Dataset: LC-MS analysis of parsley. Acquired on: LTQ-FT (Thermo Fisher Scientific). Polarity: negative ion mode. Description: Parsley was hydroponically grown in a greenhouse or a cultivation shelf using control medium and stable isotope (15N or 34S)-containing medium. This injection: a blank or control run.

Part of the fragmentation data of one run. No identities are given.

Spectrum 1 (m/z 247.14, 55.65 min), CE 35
229.25  1.00 / 203.11  0.03 / 200.80  0.01 / 231.24  0.01

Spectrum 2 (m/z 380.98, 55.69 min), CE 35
362.29  1.00 / 363.22  0.94 / 319.27  0.78 / 337.25  0.54 / 335.19  0.43 / 275.19  0.36 / 338.88  0.34 / 371.77  0.34 / 361.17  0.32 / 345.04  0.26 / 318.63  0.21 / 344.34  0.20 / 269.12  0.20 / 225.07  0.19 / 354.06  0.18 / 118.98  0.17 / 364.30  0.16 / 334.15  0.15 / 301.28  0.14 / 365.98  0.14 / 295.48  0.14 / 260.86  0.14 / 168.75  0.14 / 213.14  0.13 / 350.42  0.12 / 323.30  0.11 / 170.01  0.11 / 223.14  0.10 / 252.40  0.10 / 264.14  0.08 / 341.27  0.08 / 231.23  0.08 / 284.97  0.08 / 365.30  0.08 / 380.71  0.07 / 279.02  0.06

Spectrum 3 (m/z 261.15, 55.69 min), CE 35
243.23  1.00 / 217.07  0.06 / 245.18  0.04 / 215.16  0.02 / 216.04  0.01

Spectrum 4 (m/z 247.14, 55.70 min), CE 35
229.14  1.00 / 231.01  0.02 / 202.93  0.01

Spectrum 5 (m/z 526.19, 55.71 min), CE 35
480.05  1.00 / 344.06  0.86 / 441.22  0.72 / 466.63  0.66 / 481.92  0.58 / 507.56  0.44 / 517.03  0.38 / 494.14  0.37 / 339.32  0.37 / 445.21  0.33 / 338.00  0.32 / 441.88  0.27 / 482.60  0.25 / 464.42  0.19 / 430.16  0.18 / 477.66  0.17 / 421.74  0.16 / 322.20  0.15 / 508.52  0.15 / 252.43  0.15 / 435.86  0.14 / 410.22  0.12 / 475.97  0.11

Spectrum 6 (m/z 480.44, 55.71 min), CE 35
462.13  1.00 / 463.20  0.98 / 281.04  0.91 / 471.32  0.85 / 417.84  0.54 / 435.84  0.47 / 436.91  0.40 / 297.71  0.34 / 412.91  0.34 / 421.13  0.34 / 433.93  0.34 / 434.89  0.32 / 331.15  0.29 / 169.04  0.28 / 457.17  0.25 / 362.97  0.23 / 384.07  0.22 / 343.85  0.22 / 227.13  0.21 / 408.47  0.19 / 358.75  0.19 / 444.97  0.18 / 311.06  0.18 / 357.28  0.16 / 442.44  0.12 / 393.25  0.12 / 452.58  0.12 / 450.39  0.12 / 460.78  0.12 / 345.07  0.11 / 422.81  0.11 / 420.27  0.08 / 416.81  0.08 / 441.22  0.07 / 443.81  0.07 / 219.28  0.06

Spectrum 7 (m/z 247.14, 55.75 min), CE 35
229.11  1.00 / 203.04  0.03 / 231.18  0.02

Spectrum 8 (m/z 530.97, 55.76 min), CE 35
487.30  1.00 / 330.99  0.75 / 280.79  0.40 / 301.30  0.38 / 485.25  0.30 / 416.68  0.27 / 435.17  0.20 / 484.50  0.19 / 453.13  0.18 / 510.60  0.18 / 429.42  0.17 / 384.31  0.15 / 361.06  0.14 / 462.78  0.13 / 438.97  0.12 / 385.41  0.12 / 410.28  0.11 / 513.00  0.11 / 472.14  0.11 / 402.60  0.10 / 459.66  0.09 / 421.78  0.09 / 512.29  0.09 / 426.94  0.08 / 508.43  0.08 / 433.44  0.07 / 440.56  0.07 / 269.11  0.07 / 441.80  0.06 / 494.32  0.06 / 502.61  0.06 / 341.10  0.05 / 515.37  0.05 / 491.87  0.05 / 472.82  0.05 / 373.26  0.04

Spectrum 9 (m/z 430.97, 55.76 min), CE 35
384.97  1.00 / 372.60  0.90 / 402.47  0.80 / 169.05  0.70 / 412.36  0.65 / 413.29  0.63 / 386.19  0.61 / 373.39  0.41 / 395.24  0.39 / 318.42  0.37 / 387.11  0.32 / 281.07  0.27 / 329.93  0.25 / 362.91  0.25 / 410.86  0.23 / 421.37  0.23 / 403.18  0.22 / 324.22  0.22 / 317.22  0.22 / 282.33  0.20 / 424.96  0.19 / 343.11  0.15 / 358.09  0.14 / 368.26  0.13 / 258.31  0.13 / 393.31  0.12 / 331.35  0.12 / 394.11  0.12 / 198.99  0.11 / 231.00  0.11 / 339.56  0.11 / 367.10  0.10 / 257.21  0.10 / 269.14  0.10 / 286.69  0.09 / 333.12  0.09

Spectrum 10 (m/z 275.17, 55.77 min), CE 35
257.16  1.00 / 231.22  0.02 / 255.08  0.02 / 132.77  0.01 / 187.03  0.01 / 239.16  0.01 / 259.25  0.01

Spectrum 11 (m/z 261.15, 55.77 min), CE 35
243.25  1.00 / 217.13  0.02

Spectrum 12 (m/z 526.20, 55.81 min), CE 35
507.78  1.00 / 450.83  0.82 / 383.83  0.59 / 480.17  0.56 / 457.79  0.48 / 463.18  0.47 / 482.34  0.41 / 503.49  0.35 / 480.87  0.35 / 375.25  0.32 / 495.45  0.31 / 344.37  0.27 / 470.10  0.27 / 429.76  0.24 / 367.97  0.23 / 498.48  0.22 / 508.45  0.17 / 253.02  0.15 / 462.19  0.14 / 479.57  0.13 / 454.37  0.11 / 506.51  0.08

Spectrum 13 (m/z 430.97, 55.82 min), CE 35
385.06  1.00 / 180.94  0.71 / 368.67  0.61 / 231.21  0.56 / 340.97  0.43 / 386.26  0.43 / 383.96  0.42 / 281.08  0.41 / 431.18  0.38 / 387.20  0.37 / 290.10  0.31 / 412.37  0.30 / 168.99  0.28 / 343.21  0.28 / 415.02  0.27 / 360.59  0.25 / 410.22  0.25 / 412.99  0.23 / 388.93  0.22 / 159.06  0.21 / 396.45  0.20 / 391.12  0.19 / 145.11  0.19 / 229.12  0.19 / 268.96  0.16 / 371.20  0.14 / 330.06  0.13 / 411.02  0.12 / 395.39  0.10 / 339.64  0.10 / 271.26  0.09 / 287.27  0.08 / 295.14  0.07 / 272.95  0.06

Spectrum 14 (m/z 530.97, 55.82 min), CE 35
485.07  1.00 / 331.10  0.62 / 434.85  0.56 / 281.00  0.54 / 502.49  0.46 / 469.86  0.45 / 513.23  0.43 / 434.11  0.34 / 486.34  0.34 / 437.07  0.31 / 397.24  0.29 / 245.64  0.27 / 459.44  0.27 / 512.20  0.26 / 446.80  0.19 / 468.39  0.19 / 465.35  0.17 / 484.18  0.17 / 361.95  0.16 / 313.20  0.16 / 471.15  0.14 / 326.68  0.14 / 183.17  0.13 / 514.12  0.13 / 227.48  0.12 / 487.63  0.11 / 327.36  0.09 / 312.14  0.08 / 501.24  0.07 / 351.34  0.06 / 344.93  0.05

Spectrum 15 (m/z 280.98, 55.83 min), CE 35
265.03  1.00 / 263.05  0.79 / 237.02  0.57 / 281.10  0.09 / 201.12  0.08 / 96.97  0.05 / 234.98  0.05 / 238.11  0.03 / 274.95  0.02 / 219.41  0.02 / 177.32  0.02 / 206.76  0.02 / 94.88  0.02 / 239.20  0.02 / 245.33  0.02 / 194.91  0.02 / 252.80  0.01 / 165.40  0.01 / 261.45  0.01 / 228.85  0.01 / 242.94  0.01 / 224.23  0.01 / 217.19  0.01

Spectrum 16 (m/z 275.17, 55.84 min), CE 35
257.21  1.00 / 230.91  0.03 / 255.09  0.03 / 259.05  0.02 / 242.94  0.01 / 210.84  0.01

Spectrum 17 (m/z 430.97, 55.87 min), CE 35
413.38  1.00 / 169.04  0.74 / 369.46  0.59 / 395.09  0.51 / 387.03  0.49 / 371.29  0.41 / 231.04  0.39 / 412.00  0.35 / 385.09  0.32 / 346.80  0.32 / 368.24  0.31 / 372.58  0.31 / 411.17  0.29 / 390.61  0.28 / 385.71  0.25 / 218.96  0.24 / 252.99  0.24 / 357.36  0.22 / 243.38  0.21 / 345.19  0.20 / 384.47  0.20 / 291.24  0.19 / 127.13  0.18 / 280.63  0.18 / 197.01  0.18 / 297.82  0.17 / 143.08  0.17 / 331.52  0.17 / 319.22  0.16 / 335.12  0.16 / 273.28  0.16 / 416.01  0.16 / 400.57  0.15 / 389.17  0.15 / 355.48  0.13 / 370.18  0.12

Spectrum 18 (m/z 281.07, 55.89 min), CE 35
265.04  1.00 / 263.05  0.78 / 237.11  0.50 / 235.11  0.18 / 281.14  0.07 / 260.95  0.07 / 239.23  0.04 / 274.97  0.04 / 215.33  0.04 / 213.07  0.04 / 222.89  0.03 / 137.12  0.03 / 139.12  0.03 / 253.29  0.03 / 87.94  0.02 / 226.25  0.02 / 247.32  0.02 / 96.74  0.01 / 179.33  0.01 / 201.26  0.01 / 277.03  0.01

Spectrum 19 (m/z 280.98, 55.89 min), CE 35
265.12  1.00 / 236.97  0.90 / 263.04  0.67 / 253.17  0.09 / 234.80  0.08 / 281.03  0.07 / 201.46  0.04 / 192.55  0.04 / 96.99  0.03 / 196.81  0.02 / 209.13  0.02 / 239.12  0.02 / 241.05  0.02 / 265.90  0.02 / 232.99  0.02 / 193.35  0.02 / 237.59  0.02 / 195.17  0.01 / 138.98  0.01 / 261.02  0.01 / 191.29  0.01 / 220.00  0.01

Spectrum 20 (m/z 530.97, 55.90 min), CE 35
486.32  1.00 / 331.07  0.94 / 512.74  0.76 / 513.46  0.60 / 271.15  0.54 / 453.48  0.48 / 485.01  0.44 / 462.96  0.40 / 439.15  0.38 / 497.35  0.37 / 280.94  0.35 / 282.04  0.35 / 484.20  0.32 / 443.33  0.29 / 434.61  0.29 / 381.27  0.25 / 468.11  0.24 / 530.78  0.24 / 469.02  0.23 / 384.86  0.21 / 360.00  0.19 / 273.97  0.18 / 439.96  0.18 / 266.59  0.17 / 495.19  0.17 / 511.28  0.16 / 316.47  0.16 / 442.44  0.15 / 338.64  0.14 / 462.20  0.13 / 208.95  0.11 / 414.96  0.11 / 218.83  0.11 / 241.19  0.10 / 277.02  0.09

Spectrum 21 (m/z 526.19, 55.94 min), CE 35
480.16  1.00 / 508.93  0.66 / 457.90  0.60 / 462.26  0.55 / 482.10  0.46 / 438.15  0.35 / 507.69  0.30 / 423.33  0.27 / 483.18  0.24 / 197.09  0.17 / 390.33  0.17 / 446.54  0.17 / 257.86  0.11 / 225.94  0.09 / 430.34  0.09 / 235.71  0.09 / 252.20  0.07

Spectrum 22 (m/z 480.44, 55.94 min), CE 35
435.36  1.00 / 437.27  0.76 / 462.29  0.45 / 281.17  0.40 / 459.97  0.36 / 194.84  0.28 / 461.24  0.28 / 331.08  0.27 / 218.94  0.26 / 357.25  0.25 / 471.00  0.23 / 432.53  0.22 / 433.95  0.20 / 401.34  0.19 / 377.35  0.19 / 421.69  0.16 / 347.55  0.15 / 397.07  0.13 / 334.13  0.11 / 370.47  0.11 / 400.18  0.11 / 375.05  0.11 / 218.08  0.10 / 411.93  0.10 / 420.76  0.09 / 321.03  0.09 / 417.73  0.09 / 242.00  0.05 / 305.07  0.04

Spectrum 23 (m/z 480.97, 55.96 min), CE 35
281.02  1.00 / 434.98  0.72 / 437.07  0.40 / 461.15  0.26 / 463.21  0.26 / 375.05  0.25 / 331.27  0.21 / 436.35  0.21 / 422.37  0.15 / 431.47  0.14 / 372.82  0.14 / 444.26  0.13 / 265.21  0.13 / 381.02  0.12 / 447.13  0.12 / 219.08  0.12 / 409.02  0.12 / 417.53  0.10 / 291.27  0.09 / 462.39  0.09 / 418.99  0.08 / 396.08  0.07 / 434.16  0.07 / 364.89  0.07 / 332.04  0.07 / 349.19  0.07 / 406.50  0.06 / 463.89  0.06 / 396.90  0.06 / 420.92  0.06 / 445.24  0.05 / 437.70  0.05 / 342.02  0.05 / 232.51  0.04

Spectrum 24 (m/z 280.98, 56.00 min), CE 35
265.08  1.00 / 263.20  0.61 / 237.16  0.45 / 235.02  0.11 / 238.50  0.05 / 253.20  0.05 / 221.29  0.03 / 222.45  0.02 / 141.40  0.02 / 201.35  0.02 / 192.97  0.02 / 281.05  0.02 / 195.13  0.02 / 239.26  0.02 / 181.05  0.02 / 209.29  0.02 / 245.04  0.01 / 249.05  0.01 / 265.71  0.01

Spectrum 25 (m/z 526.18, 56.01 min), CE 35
507.92  1.00 / 485.96  0.86 / 479.81  0.71 / 458.59  0.62 / 224.90  0.35 / 280.19  0.21 / 269.03  0.19 / 378.21  0.17 / 406.17  0.17 / 386.29  0.16 / 440.05  0.15 / 454.31  0.14 / 321.26  0.14 / 462.26  0.12 / 483.02  0.12 / 438.19  0.11 / 250.04  0.11 / 442.95  0.11 / 388.43  0.11 / 451.20  0.10 / 464.17  0.10 / 489.79  0.09 / 506.99  0.09 / 420.82  0.09 / 505.83  0.08 / 446.92  0.08

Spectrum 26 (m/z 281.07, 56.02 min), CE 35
265.09  1.00 / 263.06  0.60 / 237.04  0.38 / 252.98  0.06 / 245.15  0.05 / 201.35  0.03 / 96.91  0.03 / 213.07  0.03 / 209.41  0.03 / 219.28  0.02 / 281.06  0.02 / 194.87  0.02 / 221.27  0.02 / 239.41  0.01 / 230.99  0.01 / 208.50  0.01 / 241.08  0.01 / 193.21  0.01 / 235.01  0.01 / 263.80  0.01

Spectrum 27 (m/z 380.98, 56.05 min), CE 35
363.13  1.00 / 362.15  0.69 / 335.08  0.28 / 297.33  0.22 / 168.90  0.18 / 336.44  0.15 / 283.20  0.13 / 129.07  0.12 / 179.08  0.12 / 341.29  0.10 / 350.90  0.09 / 337.64  0.08 / 360.98  0.08 / 321.49  0.08 / 323.21  0.07 / 181.57  0.06 / 381.02  0.05 / 262.88  0.05 / 254.35  0.05 / 144.92  0.05 / 296.20  0.05 / 219.38  0.05 / 119.03  0.04 / 313.33  0.04 / 307.35  0.04 / 350.12  0.04 / 293.43  0.03

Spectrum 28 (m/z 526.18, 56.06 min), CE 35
507.98  1.00 / 516.60  0.67 / 482.13  0.56 / 445.35  0.56 / 495.56  0.53 / 421.15  0.44 / 458.72  0.39 / 302.23  0.26 / 203.10  0.23 / 480.24  0.23 / 464.75  0.17 / 488.14  0.17 / 446.15  0.12 / 507.05  0.11 / 418.33  0.10

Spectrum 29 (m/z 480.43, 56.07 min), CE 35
230.99  1.00 / 434.00  0.99 / 412.04  0.89 / 359.36  0.72 / 462.49  0.72 / 463.30  0.69 / 368.03  0.63 / 280.98  0.59 / 457.65  0.54 / 402.16  0.36 / 443.28  0.34 / 444.20  0.34 / 331.29  0.32 / 448.24  0.30 / 226.72  0.30 / 471.12  0.27 / 327.03  0.26 / 450.36  0.25 / 168.91  0.22 / 442.16  0.21 / 366.38  0.20 / 287.16  0.19 / 436.26  0.17 / 437.29  0.16 / 441.35  0.13 / 416.83  0.13 / 372.30  0.12

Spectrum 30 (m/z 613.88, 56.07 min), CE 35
595.30  1.00 / 568.06  1.00 / 593.50  0.95 / 586.68  0.73 / 585.43  0.56 / 569.40  0.56 / 577.83  0.49 / 385.85  0.45 / 533.24  0.43 / 552.91  0.36 / 525.62  0.35 / 530.26  0.26 / 598.96  0.23 / 605.07  0.23 / 183.37  0.21 / 503.32  0.20 / 183.99  0.19 / 411.93  0.16 / 310.94  0.13 / 575.84  0.12 / 545.84  0.09 / 567.00  0.09
